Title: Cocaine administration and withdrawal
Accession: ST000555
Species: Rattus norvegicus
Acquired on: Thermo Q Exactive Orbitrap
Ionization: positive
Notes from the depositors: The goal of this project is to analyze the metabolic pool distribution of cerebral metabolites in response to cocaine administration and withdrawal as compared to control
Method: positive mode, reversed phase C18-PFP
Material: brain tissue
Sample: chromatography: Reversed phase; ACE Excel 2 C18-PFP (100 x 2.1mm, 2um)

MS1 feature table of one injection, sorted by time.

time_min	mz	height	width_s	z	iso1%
2.74	902.4	3.5e4	5	-	-
2.74	840.6	3.2e4	4	1	70
2.74	556.0	3.0e4	4	-	-
2.74	545.0	2.8e4	5	-	-
2.74	757.9	2.4e4	2	-	-
2.75	495.6	8.4e4	3	-	-
2.75	373.1	6.8e4	4	-	-
2.75	618.1	3.0e4	4	-	-
2.75	619.0	2.9e4	3	-	-
2.75	716.4	2.5e4	8	-	-
2.75	238.1	9.8e4	2	-	-
2.75	550.1	3.7e4	3	-	-
2.75	179.3	3.5e4	5	-	-
2.75	496.3	3.1e4	6	-	-
2.75	841.5	2.9e4	9	-	-
2.75	240.1	2.9e4	3	-	-
2.75	334.2	2.8e4	2	-	-
2.75	208.8	2.8e4	4	-	-
2.75	846.1	2.6e4	2	-	-
2.75	825.5	2.4e4	4	-	-
2.76	719.6	7.1e4	3	-	-
2.76	323.2	3.4e4	2	-	-
2.76	622.6	3.0e4	3	-	-
2.76	777.0	2.5e4	3	-	-
2.77	178.1	7.8e4	2	-	-
2.77	986.0	6.3e4	4	-	-
2.77	531.8	4.3e4	5	-	-
2.77	632.5	3.9e4	2	-	-
2.77	161.1	7.6e4	3	-	-
2.77	986.4	6.1e4	3	-	-
2.77	619.8	5.9e4	3	-	-
2.77	985.7	5.4e4	3	-	-
2.77	248.1	5.3e4	3	-	-
2.77	493.8	4.3e4	4	-	-
2.77	742.8	4.3e4	4	-	-
2.77	751.2	3.5e4	8	-	-
2.77	683.7	3.4e4	6	-	-
2.77	601.5	3.0e4	4	-	-
2.78	165.3	8.0e4	7	-	-
2.78	817.2	4.8e4	3	-	-
